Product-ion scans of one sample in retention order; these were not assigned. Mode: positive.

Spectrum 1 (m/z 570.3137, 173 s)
strong (>30%): 570.3203
medium (5-30%): 199.9854 226.1142 228.1407 267.1046 316.1510 335.1864 337.2374 422.7073 455.0771 477.8101 504.0544 563.2642 568.2956

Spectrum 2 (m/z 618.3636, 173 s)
strong (>30%): 105.0683 116.1024 159.1170 292.1776 313.1403 331.9548 380.2273 393.9684 413.9775 426.2649 475.9920 516.2861 602.3400 616.2406

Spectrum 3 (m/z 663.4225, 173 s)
strong (>30%): 618.3675 622.0355
medium (5-30%): 93.0852 246.9112 306.8836 373.9652 380.2292 425.2068 440.1967 619.3655 623.3341 626.2987 648.3549 648.3999

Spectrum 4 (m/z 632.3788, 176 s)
strong (>30%): 306.1855 350.2141 394.2405 438.2640 482.3061 632.3825
medium (5-30%): 262.1590 351.2119 395.2449 396.2566 526.3273 553.3069 591.3640 626.9186

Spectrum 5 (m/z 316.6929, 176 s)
strong (>30%): 89.0598 113.0697 117.0914 133.0890 149.0587 159.0891 169.0104 174.1110 177.1155 188.0962 232.1263 233.0728 262.1467 315.1556

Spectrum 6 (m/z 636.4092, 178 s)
strong (>30%): 636.4186
medium (5-30%): 117.0661 130.0645 177.1130 213.1136 331.0188 338.1262 421.1904 481.2252 497.3136 513.0765 591.3643 610.6528 616.6260

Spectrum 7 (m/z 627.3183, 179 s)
strong (>30%): 627.3203
medium (5-30%): 97.0652 103.0407 169.0872 245.0784 251.1208 271.1122 389.1609 441.1689 523.8839 569.2617 569.3146 621.2565 624.0277

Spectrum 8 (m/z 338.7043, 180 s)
strong (>30%): 89.0580 107.0667 133.0852 189.0397 195.1229 200.1250 218.1496 262.1607 287.1615 306.1882 306.2155 307.6749 315.1642 319.1933

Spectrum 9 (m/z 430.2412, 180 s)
strong (>30%): 216.1203 228.1156 391.1894 430.2459
medium (5-30%): 89.0626 133.0874 156.9825 195.1207 340.1838 350.1571 367.0521 414.1663 428.2076 428.7138

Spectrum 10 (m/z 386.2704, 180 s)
strong (>30%): 117.0901 133.0851 145.0827 161.1190 201.1618 217.0813 220.1569 304.0720 317.8396 331.2123 364.7000 368.7151 369.2560 370.2469

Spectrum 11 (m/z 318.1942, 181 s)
strong (>30%): 89.0587 133.0845 177.1101
medium (5-30%): 89.0839 102.0705 155.0989 178.1141 195.1242 217.1043 219.1387 221.1359 263.1161 299.1611

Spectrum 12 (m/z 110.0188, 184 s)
strong (>30%): 91.0558 99.0094 110.0215

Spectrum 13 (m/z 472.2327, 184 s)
strong (>30%): 472.2395
medium (5-30%): 131.0727 217.0988 241.1139 249.1437 258.7279 261.1245 282.9773 349.1849 393.2054 394.2259 428.2169 429.3057 463.2360

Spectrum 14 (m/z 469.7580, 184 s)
strong (>30%): 89.0577 125.0504 133.0798 179.1130 195.1269 217.0981 241.1049 305.1559 317.1671 339.1680 349.1844 393.2130 435.2200 441.2518

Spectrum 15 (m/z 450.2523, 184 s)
strong (>30%): 89.0594 133.0868 177.1079 241.1015 283.1758 285.1310
medium (5-30%): 122.0335 176.0962 195.1253 217.1050 225.0768 240.1547 354.0533 436.2181

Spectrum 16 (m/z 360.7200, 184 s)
strong (>30%): 89.0572 133.0843 351.1991 351.6959
medium (5-30%): 133.1101 134.0874 177.0919 177.1301 189.1102 233.0753 247.0862 274.0926 277.0889 287.1431

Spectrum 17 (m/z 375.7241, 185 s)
strong (>30%): 133.0804 138.0627 177.1124 186.1078 211.0656 258.1591 264.1845 266.1934 284.1849 295.0614 336.2020 336.9119 354.2590 361.2239

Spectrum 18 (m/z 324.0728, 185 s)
strong (>30%): 121.0293 147.0709 172.0272
medium (5-30%): 122.0323 137.1291 161.0902 170.1145 188.1310 190.9983 216.0623 248.0596 257.0591 258.0625 322.1067

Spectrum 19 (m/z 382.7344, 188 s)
strong (>30%): 89.0623 133.0842 177.1071 188.1042 253.1749 254.1554 362.0235 381.1938
medium (5-30%): 87.0430 125.0029 211.0948 232.1329 262.1653 373.2125

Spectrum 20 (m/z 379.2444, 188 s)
strong (>30%): 89.0616 133.0835 133.1050 166.0908 177.1101 276.1522 362.2231 362.7124 370.7323 371.2386 373.2151
medium (5-30%): 221.1347 331.2035 377.2170

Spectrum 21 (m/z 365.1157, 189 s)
strong (>30%): 243.1497 365.1175
medium (5-30%): 133.0851 145.0974 198.1261 199.1505 209.1519 233.1164 240.1118 270.2305 343.0896 362.7202 363.2267 363.2699

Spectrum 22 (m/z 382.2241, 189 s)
strong (>30%): 133.0833 228.1818 233.1434 276.1536 277.1623 299.2227 362.7190 373.2100 373.7027
medium (5-30%): 133.1135 188.1014 195.1200 233.0713 296.1988

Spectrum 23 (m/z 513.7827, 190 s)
strong (>30%): 153.0499 195.1166 217.1056 239.1439 241.1007 261.1313 283.1765 305.1591 349.1815 393.2111 435.2349 480.2530 489.7509
medium (5-30%): 405.2162

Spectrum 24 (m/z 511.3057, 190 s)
strong (>30%): 133.0857 261.1293 305.1578 393.2036 432.2891 435.2213
medium (5-30%): 109.0291 239.1456 306.1697 344.2319 349.1792 417.2125 489.2583 511.3101

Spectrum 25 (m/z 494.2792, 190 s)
strong (>30%): 133.0848 153.0556 177.1140 195.1213 217.1010 239.1427 283.1742 327.2079 347.1663 417.2120 435.2255 479.2460
medium (5-30%): 241.1048 261.1293

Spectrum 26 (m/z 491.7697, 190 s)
strong (>30%): 153.0500 177.1117 217.0999 238.1481 239.1245 261.1287 305.1574 349.1813 383.1850 394.2177 418.2071 467.2520 479.2787 490.2230

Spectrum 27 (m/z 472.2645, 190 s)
strong (>30%): 103.0749 133.0816 151.0980 171.0657 195.1199 239.1534 283.1713 342.8056 450.2036 457.2929
medium (5-30%): 147.0890 147.1015 197.0837 275.1863

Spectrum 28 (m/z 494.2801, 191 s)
strong (>30%): 98.0960 133.0880 167.1198 175.0934 217.1042 243.1195 283.1694 284.1861 302.1502 303.1459 327.2094 350.7156 435.2211 491.7562

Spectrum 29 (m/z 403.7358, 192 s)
strong (>30%): 89.0581 133.0834 177.1091 395.2255 395.7289
medium (5-30%): 90.0611 155.1006 186.0721 188.1013 199.1199 221.1342 233.0750 240.1075 396.2387

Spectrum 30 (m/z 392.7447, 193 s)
strong (>30%): 89.0612 108.1015 133.0851 177.1062 203.0665 328.9492 335.9801 390.1967
medium (5-30%): 137.0164 143.0908 185.0502 342.0486 373.1401 384.2302

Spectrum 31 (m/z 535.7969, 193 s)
strong (>30%): 173.0773 217.1034 261.1392 305.1565 327.1995 349.1810 350.1813 371.2359 393.2056 437.2350 479.2521 511.2751 523.2743 525.2838

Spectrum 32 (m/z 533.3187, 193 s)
strong (>30%): 89.0613 109.0289 153.0530 188.0990 195.1218 217.0995 261.1262 327.1979 388.2424 393.2110 435.2247 437.2339 479.2401 523.2808

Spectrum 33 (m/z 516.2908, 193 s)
strong (>30%): 89.0580 109.0238 131.0542 133.0847 153.0548 177.1108 239.1474 283.1772 285.1289 349.1816 394.2152 435.2202 481.2570 505.2582

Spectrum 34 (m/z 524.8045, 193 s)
strong (>30%): 81.0392 89.0558 109.0279 134.0903 153.0523 168.1265 221.1388 244.1252 283.1891 328.2151 349.1812 393.2148 432.2756 501.2845

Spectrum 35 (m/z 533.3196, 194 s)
strong (>30%): 133.0852 239.1432 261.1276 303.1408 305.1572 344.2169 349.1824 388.2546 437.2345
medium (5-30%): 138.0629 195.1261 241.0952 361.1777 531.3034

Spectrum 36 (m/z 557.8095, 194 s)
strong (>30%): 133.0830 217.1044 239.1472 241.1053 256.1803 261.1279 305.1581 329.1613 344.2304 349.1788 393.2025 435.2237 437.2321 530.8150

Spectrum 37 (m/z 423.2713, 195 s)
strong (>30%): 89.0653 133.0847 177.1129 221.1357 406.2508 417.2403
medium (5-30%): 82.9447 192.1431 205.0102 235.0131 406.7662 414.7584 415.7559 421.1914

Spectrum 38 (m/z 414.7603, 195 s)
strong (>30%): 89.0592 133.0853 177.1203 178.1152 221.1394 265.1646
medium (5-30%): 87.0497 219.1204 263.1378 313.2018 344.0319 397.2508 413.2105 414.7655

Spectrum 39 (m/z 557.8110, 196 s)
strong (>30%): 177.1081 195.1261 217.1083 261.1282 283.1753 305.1705 349.1812 393.2089 394.2144 415.2590 437.2281 479.2376 481.2746 557.8076

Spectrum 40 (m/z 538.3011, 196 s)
strong (>30%): 89.0598 109.0270 133.0839 195.1191 217.1062 241.1042 283.1760 305.1526 327.2033 329.1613 349.1800 393.2115 437.2424 459.2895

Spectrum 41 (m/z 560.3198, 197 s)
strong (>30%): 133.0840 153.0577 217.1038 239.1445 261.1282 283.1821 285.1342 327.2093 349.1876 371.2166 393.2110 435.2294 437.2296 557.2861

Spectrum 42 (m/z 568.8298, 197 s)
strong (>30%): 133.0847 153.0565 177.1122 195.1217 239.1490 300.2044 329.1625 339.1710 388.2622 391.1953 479.2517 504.3325 523.2683 567.2989

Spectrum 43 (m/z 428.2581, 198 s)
strong (>30%): 89.0602 133.0823 155.1022 177.1124 243.1530
medium (5-30%): 90.0630 103.0757 133.1084 183.0774 199.1289 204.1415 221.1354 228.1190 426.2097

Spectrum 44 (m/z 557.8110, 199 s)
strong (>30%): 133.0817 153.0508 239.1475 261.1260 278.0986 283.1638 305.2142 349.1768 374.1836 383.7095 417.2141 435.2292 467.2166 481.2617

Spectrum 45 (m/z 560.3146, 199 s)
strong (>30%): 175.0949 195.1023 197.0860 206.1067 239.1495 239.1819 261.1276 269.1253 283.1713 327.1952 393.2133 415.2536 523.2780 558.3456

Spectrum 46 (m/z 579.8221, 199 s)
strong (>30%): 133.0844 239.1488 283.1755 305.1530 327.1996 349.1826 371.2238 393.2092 394.2089 435.2224 437.2402 481.2579 523.2667 552.8264

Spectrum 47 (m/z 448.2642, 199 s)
strong (>30%): 193.0455 237.0724 431.1913
medium (5-30%): 89.0621 144.0778 177.1059 194.0476 266.1740 309.1841 338.0209 429.2607 432.2237 434.4160 439.2448

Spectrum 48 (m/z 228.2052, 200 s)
strong (>30%): 149.0607 183.1477 211.0359 228.2028
medium (5-30%): 204.9616

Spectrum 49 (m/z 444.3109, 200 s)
strong (>30%): 133.0816 147.1010 177.1103 427.2891 444.3144
medium (5-30%): 89.0585 154.1039 187.0929 221.1349 262.0909 281.1847 325.2223 427.3468 428.3141

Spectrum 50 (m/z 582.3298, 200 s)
strong (>30%): 133.0878 153.0576 177.1118 217.1025 239.1452 261.1295 283.1816 305.1597 393.2099 394.2088 437.2248 482.2521 555.2878 567.3066

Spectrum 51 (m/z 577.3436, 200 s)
strong (>30%): 133.0859 153.0564 261.1275 283.1806 305.1497 327.1987 373.1894 388.2631 393.2118 437.2336 523.2557 552.8282 553.3195 567.2941

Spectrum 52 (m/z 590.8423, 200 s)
strong (>30%): 89.0583 125.0630 133.0837 155.1164 196.1175 197.0770 241.1053 300.1931 329.1600 344.2185 437.2339 520.3241 523.2711 577.3100

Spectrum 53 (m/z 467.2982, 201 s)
strong (>30%): 89.0601 133.0854 177.1095 254.1342 265.1594 458.7858 459.7970 461.2668 461.7743
medium (5-30%): 235.1174 254.1049 358.1939 450.3011 459.2979

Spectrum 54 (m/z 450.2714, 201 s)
strong (>30%): 89.0576 103.0361 133.0845 177.1077 221.1343 450.2718
medium (5-30%): 124.0808 146.1010 155.1026 200.1307 247.0789 364.9731 390.2337 432.1943

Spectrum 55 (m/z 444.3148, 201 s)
strong (>30%): 107.0852 161.1205 427.2873 440.4549
medium (5-30%): 103.0755 133.0843 182.0828 191.1338 246.1534 248.1548 249.1668 324.8654 373.0669 386.2114

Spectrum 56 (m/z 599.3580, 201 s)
strong (>30%): 153.0542 256.1749 305.1672 344.2242 347.1689 349.1782 393.2101 432.2803 437.2336 479.2392 523.2874 524.2701 577.3240 597.2869

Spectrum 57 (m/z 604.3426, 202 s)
strong (>30%): 133.0871 195.1223 217.1028 283.1743 285.1306 305.1556 327.1981 349.1885 371.2234 393.2048 394.2072 437.2314 577.3101 602.3243

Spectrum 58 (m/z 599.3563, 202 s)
strong (>30%): 133.0852 206.1385 261.1320 285.1309 305.1546 327.1983 345.2266 393.2101 427.7324 481.2624 505.2685 520.3376 544.2422 574.8594

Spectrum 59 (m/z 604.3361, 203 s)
strong (>30%): 153.0596 175.0952 176.1098 239.1496 295.1412 327.2032 349.1835 393.2046 415.2593 437.2328 479.2527 523.2766 525.2726 567.2995

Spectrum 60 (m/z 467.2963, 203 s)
strong (>30%): 89.0560 133.0880 151.1297 199.1249 204.0835 208.1381 232.1329 235.1126 307.2542 341.1718 370.8489 435.2090 464.2491 465.2621

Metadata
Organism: Homo sapiens
Instrument: maXis
Preparation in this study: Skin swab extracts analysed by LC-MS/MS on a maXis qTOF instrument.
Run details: material: skin swab extract
Project: skin swabs
